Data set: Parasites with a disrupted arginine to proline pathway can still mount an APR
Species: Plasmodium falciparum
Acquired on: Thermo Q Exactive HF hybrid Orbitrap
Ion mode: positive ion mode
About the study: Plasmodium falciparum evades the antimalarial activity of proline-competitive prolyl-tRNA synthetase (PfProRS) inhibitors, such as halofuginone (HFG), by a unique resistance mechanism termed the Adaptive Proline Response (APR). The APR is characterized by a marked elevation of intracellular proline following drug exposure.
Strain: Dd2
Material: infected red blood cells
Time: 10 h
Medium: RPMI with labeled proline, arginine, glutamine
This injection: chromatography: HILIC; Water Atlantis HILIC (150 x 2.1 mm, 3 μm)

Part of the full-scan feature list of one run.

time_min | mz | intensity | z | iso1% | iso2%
2.51 | 240.123 | 7.6e5 | 1 | 11 | -
2.51 | 211.169 | 7.0e5 | 1 | 17 | -
2.51 | 172.169 | 4.7e5 | - | - | -
2.52 | 328.320 | 2.5e6 | 1 | 20 | 3
2.52 | 300.289 | 2.5e6 | 1 | 18 | -
2.52 | 214.180 | 2.3e6 | 1 | 12 | -
2.52 | 186.222 | 1.7e6 | - | - | -
2.52 | 256.096 | 9.7e5 | 1 | 17 | -
2.52 | 200.164 | 7.6e5 | 1 | 14 | -
2.52 | 193.159 | 6.9e5 | 1 | 15 | -
2.52 | 199.189 | 1.4e6 | 1 | 5 | -
2.52 | 331.128 | 5.6e5 | - | - | -
2.53 | 224.185 | 8.1e5 | 1 | 13 | -
2.53 | 186.222 | 2.1e6 | - | - | -
2.53 | 158.027 | 9.7e5 | - | - | -
2.53 | 212.164 | 5.7e5 | 1 | 16 | -
2.53 | 208.162 | 4.9e5 | 1 | 8 | -
2.54 | 74.096 | 1.0e6 | - | - | -
2.54 | 230.175 | 4.0e5 | 1 | 14 | -
2.54 | 201.232 | 9.1e5 | 1 | 14 | -
2.55 | 279.093 | 1.3e6 | - | - | -
2.55 | 250.987 | 3.2e6 | - | - | -
2.55 | 102.128 | 2.7e6 | - | - | -
2.55 | 74.096 | 9.0e5 | - | - | -
2.56 | 250.987 | 3.2e6 | - | - | -
2.56 | 195.088 | 1.9e6 | - | - | -
2.57 | 100.076 | 3.2e6 | - | - | -
2.58 | 198.149 | 4.5e5 | 1 | 14 | -
2.58 | 197.173 | 4.4e5 | - | - | -
2.58 | 74.096 | 1.0e6 | - | - | -
2.60 | 100.075 | 3.1e6 | - | - | -
2.60 | 158.027 | 9.3e5 | - | - | -
2.60 | 102.091 | 6.5e5 | 1 | 6 | -
2.61 | 250.987 | 3.6e6 | - | - | -
2.61 | 201.232 | 8.9e5 | - | - | -
2.62 | 186.222 | 3.0e6 | - | - | -
2.64 | 171.149 | 3.8e6 | 1 | 10 | -
2.64 | 102.128 | 2.3e6 | - | - | -
2.64 | 195.088 | 2.0e6 | - | - | -
2.64 | 74.096 | 1.1e6 | - | - | -
2.64 | 172.133 | 1.1e6 | 1 | 11 | -
2.65 | 118.065 | 4.4e5 | - | - | -
2.65 | 100.076 | 2.8e6 | - | - | -
2.66 | 199.060 | 4.1e5 | - | - | -
2.66 | 250.987 | 3.8e6 | - | - | -
2.67 | 100.075 | 3.0e6 | - | - | -
2.67 | 195.088 | 1.9e6 | - | - | -
2.67 | 74.096 | 1.1e6 | - | - | -
2.67 | 369.351 | 6.3e5 | - | - | -
2.69 | 195.088 | 2.0e6 | - | - | -
2.70 | 153.077 | 6.0e5 | - | - | -
2.70 | 179.128 | 5.2e5 | - | - | -
2.70 | 296.045 | 5.1e5 | - | - | -
2.70 | 170.117 | 4.6e5 | - | - | -
2.70 | 186.221 | 3.2e6 | - | - | -
2.70 | 265.003 | 1.3e6 | - | - | -
2.70 | 201.232 | 6.5e5 | - | - | -
2.70 | 197.173 | 4.4e5 | - | - | -
2.71 | 250.987 | 3.6e6 | - | - | -
2.71 | 118.065 | 4.7e5 | - | - | -
2.71 | 216.195 | 4.0e5 | - | - | -
2.72 | 125.090 | 1.4e6 | - | - | -
2.73 | 158.027 | 9.3e5 | - | - | -
2.73 | 170.117 | 5.5e5 | - | - | -
2.73 | 118.065 | 4.8e5 | - | - | -
2.73 | 195.088 | 2.1e6 | - | - | -
2.74 | 196.169 | 3.4e6 | - | - | -
2.75 | 195.088 | 2.0e6 | - | - | -
2.75 | 179.128 | 1.2e6 | - | - | -
2.75 | 216.195 | 4.0e5 | - | - | -
2.75 | 100.075 | 3.4e6 | - | - | -
2.75 | 158.027 | 1.0e6 | - | - | -
2.77 | 250.987 | 3.8e6 | - | - | -
2.77 | 195.088 | 2.1e6 | - | - | -
2.77 | 199.060 | 1.2e6 | - | - | -
2.77 | 265.003 | 1.2e6 | - | - | -
2.77 | 170.117 | 6.4e5 | 1 | 11 | 8
2.77 | 171.149 | 5.9e5 | - | - | -
2.77 | 193.143 | 4.1e5 | - | - | -
2.79 | 100.075 | 3.3e6 | - | - | -
2.79 | 179.128 | 1.7e6 | - | - | -
2.79 | 153.077 | 6.6e5 | - | - | -
2.80 | 196.169 | 3.3e6 | - | - | -
2.80 | 179.128 | 2.0e6 | - | - | -
2.80 | 171.149 | 5.3e5 | - | - | -
2.80 | 172.133 | 4.7e5 | - | - | -
2.81 | 153.077 | 6.4e5 | - | - | -
2.82 | 195.088 | 1.9e6 | - | - | -
2.82 | 250.987 | 3.8e6 | - | - | -
2.83 | 118.065 | 4.7e5 | - | - | -
2.83 | 251.185 | 9.0e5 | - | - | -
2.85 | 199.060 | 1.5e6 | 1 | 10 | -
2.85 | 265.003 | 1.4e6 | - | - | -
2.85 | 319.128 | 1.2e6 | - | - | -
2.85 | 377.044 | 5.7e5 | 1 | 23 | -
2.85 | 302.102 | 5.6e5 | - | - | -
2.85 | 616.175 | 5.3e5 | 1 | 40 | -
2.86 | 153.077 | 5.7e5 | - | - | -
2.86 | 171.149 | 4.0e5 | - | - | -
2.87 | 250.987 | 3.7e6 | - | - | -
